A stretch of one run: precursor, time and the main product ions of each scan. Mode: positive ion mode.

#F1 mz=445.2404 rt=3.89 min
#m/z, Abund
109.104, 54
123.117, 57
202.114, 98
203.107, 48
207.057, 60
221.071, 112
227.063, 61
231.085, 437
233.078, 54
246.130, 63
387.235, 56
427.235, 159
428.249, 70
445.242, 999

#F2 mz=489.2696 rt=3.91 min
#m/z, Abund
120.082, 34
217.100, 42
223.145, 39
251.144, 38
265.103, 47
275.110, 667
276.117, 101
415.189, 58
431.264, 65
432.256, 33
471.259, 227
472.263, 114
473.255, 54
489.267, 999

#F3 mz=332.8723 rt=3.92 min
#m/z, Abund
99.047, 84
102.093, 102
123.120, 164
143.087, 58
145.049, 382
159.065, 143
202.107, 999
216.120, 433
217.127, 122
227.139, 79
228.123, 90
245.146, 157
271.129, 65
284.180, 59

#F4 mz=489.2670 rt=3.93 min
#m/z, Abund
123.118, 37
213.066, 42
231.054, 37
265.095, 72
267.066, 113
275.111, 905
276.117, 120
431.261, 99
471.255, 239
489.269, 999

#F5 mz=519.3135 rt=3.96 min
#m/z, Abund
305.155, 70
319.137, 613
320.142, 104
461.310, 28
501.304, 423
502.307, 96
503.306, 44
519.313, 999

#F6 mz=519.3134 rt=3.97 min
#m/z, Abund
261.131, 37
319.136, 800
320.139, 89
461.309, 33
483.292, 163
484.294, 33
501.302, 413
502.306, 126
519.314, 999

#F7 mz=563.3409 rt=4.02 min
#m/z, Abund
345.157, 18
349.180, 21
363.162, 338
364.167, 73
391.199, 14
469.313, 16
487.318, 40
505.336, 53
527.319, 59
528.325, 25
545.328, 295
546.336, 70
547.347, 18
563.341, 999

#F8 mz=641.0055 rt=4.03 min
#m/z, Abund
122.089, 107
175.104, 113
185.091, 103
213.167, 94
284.092, 147
363.222, 98
414.956, 92
538.010, 122
546.221, 152
602.025, 999
603.018, 233
638.412, 284
639.313, 99
641.005, 242

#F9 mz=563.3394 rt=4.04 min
#m/z, Abund
299.083, 20
305.159, 42
363.123, 20
363.163, 362
364.166, 88
487.320, 19
488.332, 20
505.331, 37
527.308, 126
528.317, 29
545.330, 350
546.338, 77
561.273, 33
563.341, 999

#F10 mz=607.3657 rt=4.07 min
#m/z, Abund
349.181, 12
407.190, 184
408.194, 24
531.370, 14
549.355, 21
571.344, 101
572.352, 28
589.354, 260
590.358, 72
591.362, 18
605.356, 14
607.366, 999

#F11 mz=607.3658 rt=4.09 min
#m/z, Abund
123.122, 17
201.123, 15
295.167, 12
349.175, 15
407.188, 250
408.194, 35
476.296, 15
531.372, 13
571.351, 80
572.345, 19
589.352, 235
590.363, 91
591.369, 11
607.366, 999

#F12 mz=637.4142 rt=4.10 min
#m/z, Abund
102.096, 51
116.074, 58
159.071, 41
185.098, 57
199.072, 39
208.093, 39
284.116, 53
321.169, 41
335.099, 45
337.206, 57
347.127, 42
515.297, 40
602.025, 223
637.412, 999

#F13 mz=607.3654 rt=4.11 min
#m/z, Abund
123.118, 55
166.058, 47
185.098, 77
216.125, 49
252.207, 46
284.021, 49
407.186, 264
408.202, 65
461.170, 47
549.362, 60
589.352, 120
590.374, 65
605.334, 69
607.369, 999

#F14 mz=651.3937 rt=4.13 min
#m/z, Abund
186.104, 20
268.099, 29
451.212, 112
452.221, 22
455.237, 14
593.386, 23
594.407, 15
615.370, 54
632.307, 19
633.382, 188
634.387, 54
635.387, 18
649.327, 17
651.392, 999

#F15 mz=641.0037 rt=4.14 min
#m/z, Abund
240.141, 162
256.152, 197
268.095, 258
330.080, 174
415.227, 160
455.982, 168
491.205, 155
511.248, 183
540.005, 162
581.996, 183
602.026, 999
603.027, 174
622.026, 214
641.000, 222

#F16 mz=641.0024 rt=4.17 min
#m/z, Abund
147.074, 143
291.128, 135
298.119, 161
316.024, 126
473.714, 138
511.234, 158
539.993, 140
582.021, 160
589.275, 134
602.025, 999
603.027, 146
637.420, 129
638.426, 219
639.402, 172

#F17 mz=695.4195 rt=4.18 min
#m/z, Abund
208.060, 63
252.141, 60
261.117, 75
279.154, 69
289.136, 59
308.166, 59
325.172, 82
330.186, 60
334.188, 61
414.057, 58
499.317, 75
612.865, 63
677.402, 161
695.419, 999

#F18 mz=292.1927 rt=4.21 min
#m/z, Abund
123.119, 209
145.051, 100
145.104, 65
159.074, 122
160.074, 90
162.080, 78
163.111, 68
202.108, 999
203.111, 221
207.053, 82
233.116, 121
245.150, 157
282.164, 70
284.190, 114

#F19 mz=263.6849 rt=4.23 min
#m/z, Abund
102.096, 157
107.056, 69
109.104, 70
123.122, 75
146.119, 63
165.006, 72
185.099, 78
186.107, 64
187.103, 84
190.998, 69
192.096, 111
202.107, 999
203.108, 92
228.126, 81

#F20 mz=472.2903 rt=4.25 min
#m/z, Abund
99.049, 60
101.023, 65
102.095, 58
115.041, 112
123.118, 144
159.067, 212
201.113, 180
216.123, 999
217.128, 89
242.139, 70
258.171, 500
259.175, 92
275.111, 279
457.275, 124

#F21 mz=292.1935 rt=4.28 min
#m/z, Abund
102.093, 151
123.119, 371
127.078, 59
143.095, 89
145.052, 74
159.064, 72
169.096, 83
177.017, 65
202.108, 999
216.118, 225
217.085, 65
228.124, 76
228.141, 76
245.154, 62

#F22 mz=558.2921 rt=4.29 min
#m/z, Abund
408.239, 619
409.246, 104
426.249, 999
427.251, 238

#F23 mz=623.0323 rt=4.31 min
#m/z, Abund
289.943, 55
331.953, 114
351.961, 113
393.971, 219
413.976, 123
415.972, 132
455.986, 196
457.985, 60
475.993, 251
477.988, 398
540.006, 999
541.009, 125
558.018, 341
623.032, 961

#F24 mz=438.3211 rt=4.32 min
#m/z, Abund
135.081, 65
173.097, 64
173.132, 62
177.061, 118
185.132, 66
189.096, 67
195.138, 154
234.110, 100
281.153, 100
298.199, 404
299.203, 67
338.233, 999
339.239, 255
438.321, 415

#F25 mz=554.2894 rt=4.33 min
#m/z, Abund
95.063, 217
153.126, 63
154.134, 302
155.139, 49
197.114, 112
198.125, 999
199.125, 98
209.133, 57
212.102, 173
217.074, 55
231.188, 52
374.276, 71
408.240, 54
414.200, 51

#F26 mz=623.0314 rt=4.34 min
#m/z, Abund
289.943, 47
331.954, 92
351.960, 79
393.970, 222
413.976, 134
415.973, 130
455.986, 197
457.981, 59
475.994, 211
477.989, 382
540.006, 999
541.009, 124
558.016, 284
623.032, 941

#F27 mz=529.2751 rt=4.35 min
#m/z, Abund
157.074, 41
163.115, 107
198.181, 46
226.107, 46
236.064, 39
254.041, 66
285.185, 53
305.105, 44
403.212, 416
405.209, 39
471.279, 47
527.270, 61
527.348, 46
529.277, 999

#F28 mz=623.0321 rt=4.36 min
#m/z, Abund
289.943, 64
331.954, 103
351.961, 103
393.970, 181
413.977, 143
415.973, 140
455.987, 210
457.983, 60
475.992, 219
477.989, 386
540.005, 995
541.007, 120
558.016, 348
623.031, 999

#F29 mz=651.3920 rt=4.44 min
#m/z, Abund
184.098, 153
213.123, 137
224.173, 170
266.148, 184
340.079, 155
340.107, 145
434.216, 141
437.244, 280
451.209, 220
495.238, 999
496.236, 189
593.359, 288
633.386, 160
649.342, 230

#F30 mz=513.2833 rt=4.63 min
#m/z, Abund
95.088, 89
120.078, 65
137.094, 67
161.098, 83
185.130, 63
199.116, 102
341.187, 86
353.210, 91
354.229, 65
387.214, 565
388.218, 124
409.211, 73
511.266, 101
513.279, 999

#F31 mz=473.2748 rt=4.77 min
#m/z, Abund
123.081, 75
147.121, 76
161.098, 60
183.120, 83
186.078, 66
217.105, 68
225.131, 60
236.158, 76
265.157, 92
275.110, 808
276.115, 86
415.266, 131
455.265, 148
473.271, 999

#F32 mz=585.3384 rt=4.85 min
#m/z, Abund
123.118, 236
124.122, 79
159.065, 91
202.107, 238
216.124, 999
217.124, 113
225.190, 63
324.216, 128
331.187, 84
349.198, 86
371.220, 237
372.208, 66
558.021, 114
585.334, 160

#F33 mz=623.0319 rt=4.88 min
#m/z, Abund
289.944, 69
331.955, 159
351.960, 102
393.972, 240
413.976, 153
415.971, 142
455.988, 201
457.983, 81
475.994, 247
477.990, 408
540.007, 999
541.008, 128
558.017, 331
623.032, 879

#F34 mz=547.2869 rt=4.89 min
#m/z, Abund
193.085, 148
205.081, 128
206.129, 75
219.133, 50
247.089, 53
257.115, 47
261.144, 223
277.180, 61
305.215, 53
347.150, 106
375.139, 46
443.235, 104
459.230, 137
547.288, 999

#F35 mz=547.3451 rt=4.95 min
#m/z, Abund
305.155, 59
363.163, 674
364.166, 123
471.329, 52
489.338, 55
529.334, 714
530.338, 195
531.341, 38
547.345, 999

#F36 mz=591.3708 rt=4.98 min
#m/z, Abund
349.184, 28
407.188, 226
408.192, 35
515.355, 37
533.361, 37
573.362, 462
574.367, 148
575.371, 34
591.371, 999

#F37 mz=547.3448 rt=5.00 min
#m/z, Abund
305.157, 71
363.162, 626
364.166, 83
471.328, 61
489.340, 58
529.334, 733
530.337, 202
547.345, 999

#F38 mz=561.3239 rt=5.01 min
#m/z, Abund
135.059, 33
155.068, 33
158.062, 40
207.070, 55
208.983, 38
245.192, 39
253.087, 40
305.160, 105
354.202, 36
363.159, 425
365.157, 35
503.311, 108
504.332, 34
561.325, 999

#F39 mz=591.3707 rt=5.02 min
#m/z, Abund
349.187, 21
407.189, 205
408.187, 40
515.357, 34
533.370, 51
573.361, 405
574.363, 129
575.373, 26
591.372, 999

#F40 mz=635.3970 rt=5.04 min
#m/z, Abund
451.216, 88
452.216, 12
559.379, 19
577.389, 38
578.396, 12
617.388, 287
618.393, 91
619.391, 18
635.398, 999

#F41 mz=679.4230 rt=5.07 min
#m/z, Abund
103.040, 11
133.088, 12
177.117, 8
495.242, 57
496.239, 12
603.406, 8
621.419, 31
622.431, 11
661.414, 177
662.418, 51
663.417, 13
679.423, 999

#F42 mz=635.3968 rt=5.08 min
#m/z, Abund
211.149, 41
218.037, 40
263.137, 39
274.127, 43
275.171, 38
368.187, 52
381.185, 40
451.212, 57
489.538, 59
556.337, 39
617.381, 178
618.388, 81
633.369, 107
635.395, 999

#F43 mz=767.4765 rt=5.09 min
#m/z, Abund
103.041, 9
177.111, 9
562.328, 7
583.291, 10
584.291, 5
709.459, 17
749.462, 53
750.473, 20
767.478, 999

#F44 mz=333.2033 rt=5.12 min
#m/z, Abund
96.087, 28
105.073, 32
131.002, 34
141.016, 31
155.046, 29
170.056, 29
179.078, 30
191.119, 32
202.104, 101
251.092, 38
254.148, 28
313.220, 31
331.181, 37
333.201, 999

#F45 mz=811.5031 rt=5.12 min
#m/z, Abund
133.090, 31
184.078, 38
333.203, 212
334.204, 33
335.216, 36
453.175, 62
453.205, 45
497.287, 86
498.308, 48
499.293, 89
500.300, 51
501.280, 61
794.530, 31
811.505, 999

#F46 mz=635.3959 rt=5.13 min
#m/z, Abund
175.098, 37
247.210, 15
257.187, 32
275.202, 114
293.214, 98
294.219, 15
329.174, 24
333.203, 19
451.216, 97
452.225, 24
577.390, 54
578.393, 21
617.381, 27
635.398, 999

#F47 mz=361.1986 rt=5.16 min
#m/z, Abund
102.090, 56
120.082, 60
131.094, 34
145.051, 75
162.078, 32
177.092, 54
184.138, 48
202.103, 36
241.050, 41
277.087, 32
311.298, 32
329.170, 129
330.176, 36
361.197, 999

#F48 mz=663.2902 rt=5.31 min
#m/z, Abund
109.100, 52
123.121, 53
155.015, 55
333.201, 184
334.203, 65
335.220, 55
337.272, 999
338.277, 271
347.179, 41
355.182, 62
367.175, 79

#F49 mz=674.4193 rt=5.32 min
#m/z, Abund
142.021, 46
186.070, 51
201.093, 139
202.100, 58
245.083, 999
246.087, 134
247.090, 62
261.110, 140
347.186, 137
348.185, 43
349.197, 176

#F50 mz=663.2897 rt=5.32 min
#m/z, Abund
155.011, 59
261.108, 133
333.203, 316
334.204, 179
335.218, 426
336.222, 84
337.235, 260
337.274, 999
338.280, 203
347.175, 76
349.197, 130
602.022, 51

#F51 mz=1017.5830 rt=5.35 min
#m/z, Abund
231.054, 77
265.074, 168
283.085, 999
284.088, 117
295.084, 233
301.095, 158
347.152, 119
365.163, 718
366.166, 170
383.174, 564
384.175, 109
585.274, 78
603.286, 121
691.371, 142

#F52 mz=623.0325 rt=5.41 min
#m/z, Abund
289.943, 77
331.953, 110
351.960, 70
393.970, 203
413.976, 134
415.973, 139
455.987, 182
457.983, 70
475.992, 230
477.989, 397
540.006, 938
541.009, 108
558.016, 317
623.032, 999

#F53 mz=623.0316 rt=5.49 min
#m/z, Abund
283.018, 96
318.301, 64
331.953, 116
351.957, 74
393.970, 195
413.977, 153
415.972, 120
455.987, 189
475.992, 220
477.989, 428
540.005, 986
541.010, 101
558.016, 359
623.030, 999

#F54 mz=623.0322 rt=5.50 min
#m/z, Abund
318.298, 135
331.955, 122
351.959, 61
393.970, 205
413.977, 132
415.971, 148
455.987, 197
457.982, 58
475.993, 205
477.989, 353
540.006, 929
541.008, 101
558.016, 297
623.031, 999

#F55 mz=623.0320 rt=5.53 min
#m/z, Abund
289.942, 73
331.953, 127
351.961, 78
393.970, 230
413.977, 156
415.972, 134
455.987, 199
457.983, 64
475.993, 221
477.989, 341
540.006, 967
541.007, 119
558.016, 294
623.033, 999

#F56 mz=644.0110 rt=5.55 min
#m/z, Abund
188.096, 45
230.095, 51
286.992, 41
331.188, 999
332.190, 424
333.195, 128
335.219, 829
336.223, 147
337.272, 99
363.207, 44

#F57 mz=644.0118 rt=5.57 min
#m/z, Abund
331.187, 999
332.191, 289
333.202, 343
334.205, 82
335.219, 576
336.220, 89

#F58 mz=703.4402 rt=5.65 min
#m/z, Abund
184.071, 127
198.122, 80
246.101, 42
294.279, 84
331.185, 42
333.214, 42
363.213, 999
364.217, 227
365.164, 41
383.171, 45
393.253, 79
561.479, 67
644.015, 70

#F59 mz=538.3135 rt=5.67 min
#m/z, Abund
95.087, 89
111.079, 45
121.102, 91
123.116, 56
137.092, 47
147.116, 117
151.152, 48
254.173, 42
263.241, 63
337.274, 999
338.277, 417
366.251, 40
367.195, 46

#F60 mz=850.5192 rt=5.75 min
#m/z, Abund
146.983, 375
337.274, 183
338.275, 46
359.256, 46
483.248, 851
484.250, 218
542.320, 999
543.324, 290
544.325, 45

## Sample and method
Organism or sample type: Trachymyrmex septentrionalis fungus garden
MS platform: maXis
Study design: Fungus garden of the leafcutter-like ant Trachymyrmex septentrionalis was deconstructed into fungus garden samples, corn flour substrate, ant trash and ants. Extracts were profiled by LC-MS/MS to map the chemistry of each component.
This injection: method: C18 reversed phase, ESI positive, maXis Q-TOF; extract: dichloromethane:methanol 2:1; material: fungus garden
Project: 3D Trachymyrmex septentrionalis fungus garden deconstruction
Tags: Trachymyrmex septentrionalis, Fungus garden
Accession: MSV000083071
